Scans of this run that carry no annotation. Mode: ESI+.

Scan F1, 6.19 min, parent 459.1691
- VS (above 50% of base peak): 106.066 147.112 217.088 236.923 256.300 257.136 299.829 309.025 326.126 331.133 374.169 379.137 385.261 397.117 413.197 438.161
- S (20-50%): 365.139 401.181
- M (5-20%): 247.902

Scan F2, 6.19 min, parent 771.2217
- VS (above 50% of base peak): 111.040 167.106 198.968 217.071 226.954 248.211 250.036 287.136 320.040 331.184 347.164 371.165 372.174 447.361 461.177 474.045 494.210 507.281 508.133 579.106 586.652 768.551

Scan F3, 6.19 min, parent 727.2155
- VS (above 50% of base peak): 123.942 155.064 181.122 185.867 207.101 228.137 246.099 287.140 371.153 372.163 440.125 443.287 478.158 493.759 506.287 536.897 615.028 636.787 641.360 656.377 693.042 716.831

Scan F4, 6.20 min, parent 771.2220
- VS (above 50% of base peak): 158.969 232.092 274.141 349.899 357.143 362.910 371.155 376.247 447.268 472.936 514.108 537.394 538.401 558.122 566.139 569.321 602.086 677.122 688.110 744.688 768.794 768.981

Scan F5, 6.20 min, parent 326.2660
- VS (above 50% of base peak): 186.223
- S (20-50%): 153.068 184.204 185.205 187.223 226.840 264.742 268.254 324.223 324.255
- M (5-20%): 259.868 274.704

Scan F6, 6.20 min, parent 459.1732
- VS (above 50% of base peak): 128.066 140.853 150.968 164.064 218.919 274.955 280.904 297.133 321.109 338.398 355.126 363.319 364.827 371.161 371.192 373.162 374.073 377.190
- S (20-50%): 324.922 371.383 392.896 451.444

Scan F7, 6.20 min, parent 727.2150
- VS (above 50% of base peak): 145.076 155.069 175.032 200.103 214.104 230.113 243.120 276.952 287.133 347.735 354.808 355.059 371.166 372.185 389.122 399.182 507.559 632.119 643.196 655.336 669.423 682.244

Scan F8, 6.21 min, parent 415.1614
- VS (above 50% of base peak): 152.082 171.084 299.006 303.136 371.153 372.174
- S (20-50%): 119.081 136.908 169.008 339.152 359.241 373.165 385.276 412.905

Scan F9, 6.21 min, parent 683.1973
- VS (above 50% of base peak): 116.839 222.906 228.143 245.123 268.880 340.877 348.229 371.176 372.166 375.200 416.350 431.136 450.925 470.926 520.159 584.037 597.351 598.317 611.351 670.035 680.461 681.451

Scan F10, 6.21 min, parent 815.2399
- VS (above 50% of base peak): 537.390
- S (20-50%): 144.155 371.161 372.147 403.172 409.205 417.106 463.153 538.401 539.384 539.414 540.370 565.131 620.995 693.388
- M (5-20%): 135.825 294.949 369.766 399.174 474.370 659.674 670.082

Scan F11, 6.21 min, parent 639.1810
- VS (above 50% of base peak): 121.015 137.010 141.082 171.066 184.110 200.100 262.119 264.930 280.191 287.146 303.136 359.191 366.932 391.194 415.831 420.197 479.542 488.153 539.394 557.055 581.308 630.869

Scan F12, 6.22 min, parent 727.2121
- VS (above 50% of base peak): 155.064 199.098 229.109 301.144 336.143 391.210
- S (20-50%): 140.077 186.032 226.957 264.862 313.103 329.242 357.143 371.157 418.884 435.220 466.711 623.045 641.366 651.130 670.185 685.835

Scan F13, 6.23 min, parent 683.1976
- VS (above 50% of base peak): 107.967 128.071 165.064 176.999 200.126 215.089 218.080 261.137 282.277 282.688 287.136 331.151 335.191 338.709 371.172 464.246 501.096 507.895 544.263 597.320 655.316 680.399

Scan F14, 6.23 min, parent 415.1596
- VS (above 50% of base peak): 204.867 227.083 252.216 289.177 297.298 361.281 372.158
- S (20-50%): 297.154 371.145
- M (5-20%): 160.865

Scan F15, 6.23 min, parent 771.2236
- VS (above 50% of base peak): 107.976 223.067 241.135 292.234 342.839 371.170 429.113 510.325
- S (20-50%): 121.886 156.953 199.091 226.954 413.263 431.404 461.189 476.444 569.326 613.075 650.759 668.702 693.770 728.478

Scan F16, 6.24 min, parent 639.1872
- VS (above 50% of base peak): 185.081 193.869 199.090 220.991 271.130 301.142 361.184 365.131 371.174 383.158 439.148 512.872 529.484 553.296
- S (20-50%): 169.085 251.994 271.156 287.143 359.213 362.177 375.199 445.754

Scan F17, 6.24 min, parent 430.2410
- VS (above 50% of base peak): 311.292
- S (20-50%): 312.298
- M (5-20%): 97.101 99.074 109.097 111.086 111.119 134.056 138.997 139.112 140.121 151.036 151.144 154.099 192.193 236.840 278.923 310.931 311.211 314.305 371.140 371.168

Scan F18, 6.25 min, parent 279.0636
- VS (above 50% of base peak): 149.024
- M (5-20%): 121.029 150.027
- W (below 5%): 143.008 148.969 222.117

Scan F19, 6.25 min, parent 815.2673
- VS (above 50% of base peak): 537.392
- S (20-50%): 538.398 539.393
- W (below 5%): 285.241 297.247 301.140 305.178 319.158 334.758 369.109 371.171 406.958 475.576 476.566 478.262 486.208 516.454 536.948 537.788 538.476 540.408 581.150

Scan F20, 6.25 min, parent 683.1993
- VS (above 50% of base peak): 133.065 155.067 183.091 187.087 200.101 243.122 260.125 271.140 301.146 332.174 371.163 372.966 401.157 419.174 446.848 475.871 482.397 557.318 558.287 576.773 664.402 676.958

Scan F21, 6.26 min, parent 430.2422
- VS (above 50% of base peak): 311.294
- S (20-50%): 312.303
- M (5-20%): 99.108 118.125 143.110 201.110 207.883 226.951 230.264 309.277 311.247 313.306 324.320 335.097
- W (below 5%): 151.815 171.989 177.161 221.818 244.933 275.193 311.005 326.341

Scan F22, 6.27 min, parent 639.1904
- VS (above 50% of base peak): 199.094 315.178 347.179 553.298
- S (20-50%): 127.034 137.013 142.063 155.069 156.080 201.076 243.117 257.146 259.115 296.945 301.109 384.395 391.191 396.301 470.326 501.118 568.334 637.390

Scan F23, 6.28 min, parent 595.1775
- VS (above 50% of base peak): 171.062 371.156 509.268
- S (20-50%): 111.045 112.038 155.068 170.091 186.117 232.110 243.121 284.280 303.140 331.179 350.677 359.196 376.209 469.282 510.280 552.125 568.927 579.467 593.071

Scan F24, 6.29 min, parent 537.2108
- VS (above 50% of base peak): 129.988 135.009 245.151 255.864 269.213 288.889 301.136 304.045 326.000 342.213 363.149 368.092 368.914 370.735 376.989 401.225 413.278 445.284 533.305 534.336 534.791 535.293

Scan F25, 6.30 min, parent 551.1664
- VS (above 50% of base peak): 127.034 171.067 186.088 199.097 271.150 303.142 465.246
- S (20-50%): 155.067 203.959 215.090 245.104 259.115 267.118 275.074 301.137 316.330 332.184 348.162 425.230 466.247 508.187 548.259

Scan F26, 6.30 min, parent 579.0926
- VS (above 50% of base peak): 301.142
- S (20-50%): 302.145
- M (5-20%): 168.948 183.085 200.098 226.154 240.959 245.079 258.228 267.232 298.239 299.340 347.186 371.160 372.174 381.182 389.162 437.278 470.420 525.265 576.390 577.308

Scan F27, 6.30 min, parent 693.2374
- VS (above 50% of base peak): 135.009 268.929 269.037 310.103 311.292 371.156 385.178 446.860 488.246 552.255 552.583 615.625
- S (20-50%): 230.923 294.815 298.061 326.050 384.172 401.189 420.185 473.326 537.411 574.485

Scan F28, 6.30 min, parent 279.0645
- VS (above 50% of base peak): 149.023
- S (20-50%): 121.030
- M (5-20%): 123.904 133.062 145.017 150.025 207.078 209.957 237.140 252.972 277.171
- W (below 5%): 149.959 159.879 180.959 236.047

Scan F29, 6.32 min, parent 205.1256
- VS (above 50% of base peak): 95.086 105.072 107.086 109.101 149.133
- S (20-50%): 105.049 106.996 107.105 108.088 115.052 119.085 122.108 123.120 148.127 162.134
- M (5-20%): 120.945 121.006 121.104 124.120 136.119 145.857 147.119

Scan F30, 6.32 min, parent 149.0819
- VS (above 50% of base peak): 105.069 107.087
- S (20-50%): 106.068 120.082 132.072 146.097

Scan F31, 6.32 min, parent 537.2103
- VS (above 50% of base peak): 123.860 134.097 173.092 175.135 196.084 256.243 268.959 274.068 287.143 319.218 355.033 365.436 369.231 371.162 375.194 387.150 422.194 494.803 507.599 509.260 518.296 535.615

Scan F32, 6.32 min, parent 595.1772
- VS (above 50% of base peak): 118.972 129.992 155.058 230.112 245.138 247.152 320.870 371.155 523.274 561.315
- S (20-50%): 224.970 259.121 331.173 335.876 446.213 477.918 487.529 509.242 510.262 563.353 592.344 593.284

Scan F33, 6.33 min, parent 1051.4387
- VS (above 50% of base peak): 537.390
- S (20-50%): 538.397
- M (5-20%): 270.993 539.401
- W (below 5%): 135.005 371.160 372.155 373.027 373.155 408.493 455.285 461.391 464.890 517.693 534.883 540.403 541.041 543.099 720.267 825.609 849.570 924.532

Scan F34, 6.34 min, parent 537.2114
- VS (above 50% of base peak): 128.951 173.010 240.095 279.348 308.307 369.206 370.205 389.173 389.221 395.682 483.280
- S (20-50%): 177.047 234.999 239.937 242.001 256.099 262.122 263.144 329.863 363.251 371.161 393.303

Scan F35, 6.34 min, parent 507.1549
- VS (above 50% of base peak): 371.166 505.331
- S (20-50%): 112.044 149.090 172.067 178.091 180.787 189.017 203.914 217.053 287.146 302.156 312.037 327.197 336.778 381.111 383.146 424.151 439.261 442.175 474.660 489.817

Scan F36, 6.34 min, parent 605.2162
- VS (above 50% of base peak): 134.083 152.055 163.020 277.084 296.215 301.140 397.081 404.993 438.219 470.947 471.167 530.418 537.391 575.210
- S (20-50%): 206.909 239.106 243.943 291.085 325.263 375.198 541.120 566.129

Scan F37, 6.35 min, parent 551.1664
- VS (above 50% of base peak): 111.046 127.983 156.072 156.089 171.067 177.113 188.076 242.100 259.118 275.199 287.146 298.349 303.150 325.138 332.965 359.207 425.209 432.256 484.173 531.211 548.367 549.359

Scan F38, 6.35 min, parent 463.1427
- VS (above 50% of base peak): 113.058 116.104 127.034 164.975 190.997 199.097 218.075 243.120 273.001 293.968 306.988 314.004 319.204 328.812 333.106 337.158 366.132 377.196 385.300 415.198 437.190 457.930

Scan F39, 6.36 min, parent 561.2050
- VS (above 50% of base peak): 109.104 201.104 227.128 280.921 315.205 321.837 325.331 327.319 332.921 394.209 395.215 400.961 422.934 468.876 477.165 486.664 487.327 491.788 497.063 517.996 532.180
- S (20-50%): 323.883

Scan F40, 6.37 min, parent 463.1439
- VS (above 50% of base peak): 127.031 133.067 143.065 149.027 153.031 156.079 171.066 181.996 222.185 225.039 229.003 237.106 263.997 272.154 337.150 341.057 363.179 371.149 377.188 401.169 419.163 437.179

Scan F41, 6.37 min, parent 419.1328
- VS (above 50% of base peak): 164.906 166.158 201.169 267.176 292.125 330.255 333.168 365.264 378.853 412.404 417.305
- S (20-50%): 293.136 308.700 373.411
- M (5-20%): 370.904

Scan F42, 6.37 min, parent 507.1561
- VS (above 50% of base peak): 127.041 156.079 169.080 171.060 230.116 286.974 287.794 301.030 315.043 327.247 339.053 342.076 354.238 371.168 372.162 373.138 389.181 401.161 421.211 421.242 504.344 505.336

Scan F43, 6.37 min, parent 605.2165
- VS (above 50% of base peak): 133.090 188.924 196.999 289.939 338.965 371.145 451.259 495.294 533.282 537.380 539.403 584.888 598.492 603.478
- S (20-50%): 166.977 175.815 301.148 311.187 326.301 372.170 397.247 466.982

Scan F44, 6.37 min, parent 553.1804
- VS (above 50% of base peak): 551.351
- S (20-50%): 111.065 118.840 398.053 551.229
- M (5-20%): 133.087 163.010 185.018 199.091 243.126 250.175 274.945 302.859 311.295 313.170 377.046 425.209 538.668 547.630 550.614 551.297 551.614

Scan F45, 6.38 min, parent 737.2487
- VS (above 50% of base peak): 158.959 301.164 311.938 312.874 332.899 371.163 371.187 372.154 409.153 411.120 445.800 463.200 537.389 712.356 712.786 719.358 722.260 734.555 735.283
- S (20-50%): 440.154 722.821 735.440

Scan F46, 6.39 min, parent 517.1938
- VS (above 50% of base peak): 143.017
- S (20-50%): 104.998 115.019 115.035 133.023 134.996 161.026 197.074 212.831 313.868 317.025 349.197 360.446 366.849 371.161 372.167 444.189 499.512 515.494 515.613
- M (5-20%): 353.404 380.176

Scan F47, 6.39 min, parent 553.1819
- VS (above 50% of base peak): 199.094 551.353
- S (20-50%): 112.049 139.171 141.965 146.998 155.990 156.072 190.182 217.071 263.203 288.159 313.173 345.250 368.150 371.161 371.357 519.752
- M (5-20%): 233.976 268.773 306.866 372.163

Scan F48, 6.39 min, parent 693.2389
- VS (above 50% of base peak): 206.100 266.952 371.161 429.233 462.965 537.404 556.403 615.004 631.084
- S (20-50%): 181.095 265.143 331.231 357.136 373.158 429.509 489.139 563.812 583.855 610.250 614.224 671.815 691.419

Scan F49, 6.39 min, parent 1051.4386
- VS (above 50% of base peak): 537.396
- S (20-50%): 538.397
- M (5-20%): 539.392 540.395
- W (below 5%): 175.135 243.294 265.098 297.086 345.246 354.853 400.655 432.902 437.003 444.126 533.527 537.298 538.525 541.429 565.335 703.260 752.339 860.208

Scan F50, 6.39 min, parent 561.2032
- VS (above 50% of base peak): 165.123 194.060 218.107 258.891 310.307 357.162 371.154 375.256 405.767 523.301 559.391
- S (20-50%): 203.996 329.141 355.217 393.205 424.927
- M (5-20%): 505.060

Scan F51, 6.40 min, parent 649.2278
- VS (above 50% of base peak): 121.089 175.009 198.194 199.254 206.142 229.766 231.117 236.960 243.943 302.970 330.301 369.174 371.219 373.185 375.252 389.178 439.161 480.895 490.461 513.238 603.411 645.333

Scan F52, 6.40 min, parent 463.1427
- VS (above 50% of base peak): 111.040 121.936 126.839 162.135 175.915 181.991 184.889 199.100 242.968 270.044 346.723 362.273 365.143 401.157 419.167 439.741
- S (20-50%): 226.951 337.173 357.136 377.186 389.221 460.254

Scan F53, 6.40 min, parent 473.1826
- VS (above 50% of base peak): 107.091 125.097 292.024 301.147 305.144 305.167 318.146 324.112 340.264 349.155 349.185 371.154 382.057 392.061 422.264 449.756
- S (20-50%): 207.783 207.858 250.043 434.079 471.345
- M (5-20%): 121.066

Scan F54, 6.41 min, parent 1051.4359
- VS (above 50% of base peak): 537.393
- S (20-50%): 538.396
- M (5-20%): 539.398
- W (below 5%): 268.141 297.876 302.278 313.174 327.238 344.984 361.233 372.175 376.279 390.101 433.172 505.115 507.112 532.806 535.635 536.953 540.454 707.104 838.291

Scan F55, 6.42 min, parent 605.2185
- VS (above 50% of base peak): 214.219 226.951 233.070 267.011 273.147 300.885 355.953 371.169 380.216 403.089 419.235 426.874 432.170 432.406 455.328 502.894 509.108 518.845 537.385 558.862 601.072 603.465

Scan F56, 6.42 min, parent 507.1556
- VS (above 50% of base peak): 156.949 232.071 248.077 272.959 286.985 300.996 311.033 365.162 371.163 372.106 372.156 397.122 446.134 452.728 458.834 505.340
- S (20-50%): 138.916 199.125 208.102 213.988 368.723 429.295

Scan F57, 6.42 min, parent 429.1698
- VS (above 50% of base peak): 201.192 202.184 215.137 262.203 309.123 311.290 373.139
- S (20-50%): 203.960 259.991 315.129 344.685 381.023 412.369 413.509 424.164 425.280 426.430
- M (5-20%): 280.838 315.102 317.054 358.198

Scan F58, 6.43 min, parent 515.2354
- VS (above 50% of base peak): 115.031 142.915 143.016 143.037 223.064 331.213
- S (20-50%): 117.020 133.083 141.998 144.019 158.960 161.032 186.948 210.148 239.149 302.143 371.160 423.124 447.286 511.810 512.905 513.369

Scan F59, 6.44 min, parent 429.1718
- VS (above 50% of base peak): 311.290
- S (20-50%): 96.127 139.113 169.132 212.109 212.127 214.143 226.142 227.951 240.234 262.139 281.175 293.161 312.298 341.135 371.174 427.351
- M (5-20%): 165.938 285.076 308.350 313.283 348.215

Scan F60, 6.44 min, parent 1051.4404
- VS (above 50% of base peak): 537.394
- S (20-50%): 538.392
- M (5-20%): 539.399 540.394
- W (below 5%): 305.838 309.988 358.081 362.948 365.851 371.157 395.663 396.210 400.062 420.291 452.250 509.539 517.187 519.157 528.125 536.519 536.759 542.561

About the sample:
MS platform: maXis
Run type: standard
Extract: methanol
Method: Bruker maXis qTOF, C18, positive ESI, data-dependent MS/MS
Material: N-methyl-metacryloyl-lupinine
Data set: Pretwick Phytochemical Library (NIH)
Accession: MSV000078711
